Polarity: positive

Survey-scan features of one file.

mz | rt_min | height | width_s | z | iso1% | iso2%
128.951 | 1.60 | 3.0e1 | 7 | - | - | -
143.953 | 1.61 | 2.4e1 | 2 | - | - | -
114.970 | 1.64 | 1.2e1 | 4 | - | - | -
143.958 | 1.65 | 1.4e1 | 6 | - | - | -
141.958 | 1.67 | 7.0e1 | 30 | - | - | -
166.058 | 1.67 | 3.1e1 | 4 | - | - | -
182.078 | 1.67 | 1.5e1 | 8 | - | - | -
113.962 | 1.68 | 3.7e1 | 4 | - | - | -
322.583 | 1.70 | 2.2e1 | 5 | - | - | -
381.094 | 1.70 | 1.2e1 | 6 | - | - | -
385.083 | 1.71 | 1.2e1 | 5 | - | - | -
114.970 | 1.75 | 1.5e1 | 5 | - | - | -
143.959 | 1.78 | 2.0e1 | 4 | - | - | -
643.161 | 1.82 | 7.0e1 | 4 | 1 | 39 | -
158.963 | 1.82 | 5.3e1 | 6 | - | - | -
514.127 | 1.82 | 3.7e1 | 4 | - | - | -
538.124 | 1.82 | 2.3e1 | 4 | - | - | -
186.955 | 1.82 | 1.6e1 | 8 | - | - | -
337.090 | 1.83 | 1.5e1 | 4 | - | - | -
635.204 | 1.84 | 2.3e1 | 3 | - | - | -
333.140 | 1.84 | 3.3e1 | 3 | - | - | -
245.078 | 1.84 | 2.1e1 | 2 | - | - | -
141.957 | 1.85 | 4.5e1 | 5 | - | - | -
113.966 | 1.88 | 4.2e1 | 6 | - | - | -
130.048 | 1.89 | 4.8e1 | 12 | - | - | -
538.119 | 1.89 | 2.3e1 | 5 | - | - | -
667.082 | 1.89 | 1.9e1 | 4 | - | - | -
269.156 | 1.89 | 7.3e1 | 3 | - | - | -
166.060 | 1.89 | 6.1e1 | 2 | - | - | -
614.145 | 1.89 | 5.3e1 | 4 | - | - | -
355.072 | 1.89 | 5.3e1 | 4 | - | - | -
615.152 | 1.89 | 4.6e1 | 4 | - | - | -
189.953 | 1.89 | 4.0e1 | 5 | - | - | -
152.054 | 1.90 | 7.2e1 | 3 | - | - | -
218.955 | 1.90 | 1.1e1 | 3 | - | - | -
113.963 | 1.91 | 4.8e1 | 4 | - | - | -
128.952 | 1.94 | 4.1e1 | 5 | - | - | -
247.130 | 1.99 | 3.1e1 | 2 | - | - | -
117.939 | 2.00 | 1.7e1 | 5 | - | - | -
141.956 | 2.01 | 4.5e1 | 6 | - | - | -
128.949 | 2.01 | 3.3e1 | 5 | - | - | -
233.151 | 2.03 | 4.4e1 | 3 | - | - | -
116.068 | 2.05 | 1.8e1 | 7 | - | - | -
145.927 | 2.05 | 1.3e1 | 9 | - | - | -
133.105 | 2.05 | 7.2e1 | 3 | - | - | -
239.100 | 2.09 | 2.9e1 | 2 | - | - | -
241.153 | 2.11 | 2.8e1 | 4 | - | - | -
186.955 | 2.11 | 2.8e1 | 5 | - | - | -
184.058 | 2.12 | 2.7e1 | 3 | - | - | -
111.017 | 2.12 | 1.5e1 | 6 | - | - | -
334.156 | 2.14 | 4.3e1 | 2 | - | - | -
141.955 | 2.14 | 3.5e1 | 6 | - | - | -
322.083 | 2.16 | 1.2e1 | 7 | - | - | -
132.105 | 2.18 | 1.5e1 | 4 | - | - | -
114.970 | 2.21 | 1.6e1 | 7 | - | - | -
141.958 | 2.22 | 5.1e1 | 13 | - | - | -
113.966 | 2.23 | 5.0e1 | 8 | - | - | -
158.005 | 2.23 | 1.3e1 | 5 | - | - | -
130.964 | 2.24 | 4.5e1 | 28 | - | - | -
186.953 | 2.25 | 2.4e1 | 5 | - | - | -
128.951 | 2.26 | 3.6e1 | 17 | - | - | -
186.959 | 2.26 | 2.2e1 | 4 | - | - | -
145.934 | 2.28 | 1.5e1 | 3 | - | - | -
186.959 | 2.35 | 2.6e1 | 10 | - | - | -
141.959 | 2.36 | 4.4e1 | 10 | - | - | -
117.932 | 2.38 | 1.3e1 | 8 | - | - | -
271.074 | 2.38 | 2.3e1 | 5 | - | - | -
166.082 | 2.38 | 1.7e1 | 5 | - | - | -
162.021 | 2.39 | 1.2e1 | 8 | - | - | -
120.080 | 2.41 | 1.2e1 | 3 | - | - | -
179.043 | 2.42 | 2.2e1 | 4 | - | - | -
215.137 | 2.43 | 1.2e1 | 9 | - | - | -
130.964 | 2.45 | 4.2e1 | 8 | - | - | -
128.953 | 2.45 | 3.9e1 | 8 | - | - | -
169.050 | 2.45 | 3.1e1 | 3 | - | - | -
145.928 | 2.45 | 1.4e1 | 8 | - | - | -
158.005 | 2.46 | 1.2e1 | 3 | - | - | -
114.975 | 2.47 | 1.2e1 | 3 | - | - | -
247.130 | 2.48 | 5.0e1 | 6 | - | - | -
143.957 | 2.48 | 1.1e1 | 5 | - | - | -
111.016 | 2.53 | 1.6e1 | 6 | - | - | -
158.000 | 2.55 | 1.3e1 | 5 | - | - | -
149.062 | 2.55 | 3.2e1 | 4 | - | - | -
107.047 | 2.55 | 1.5e1 | 3 | - | - | -
131.050 | 2.56 | 5.0e1 | 2 | - | - | -
103.055 | 2.56 | 3.7e1 | 3 | - | - | -
137.058 | 2.59 | 4.3e1 | 3 | - | - | -
111.021 | 2.60 | 1.8e1 | 15 | - | - | -
434.153 | 2.61 | 4.1e1 | 4 | - | - | -
159.959 | 2.61 | 1.3e1 | 5 | - | - | -
368.089 | 2.62 | 4.4e1 | 3 | - | - | -
186.955 | 2.65 | 2.3e1 | 9 | - | - | -
120.086 | 2.66 | 1.4e1 | 4 | - | - | -
369.995 | 2.66 | 4.5e1 | 2 | - | - | -
370.991 | 2.66 | 1.7e1 | 4 | - | - | -
281.148 | 2.67 | 4.8e1 | 4 | - | - | -
195.118 | 2.67 | 2.3e1 | 2 | - | - | -
217.105 | 2.67 | 2.0e1 | 3 | - | - | -
141.961 | 2.68 | 4.2e1 | 4 | - | - | -
422.155 | 2.71 | 2.6e1 | 2 | - | - | -
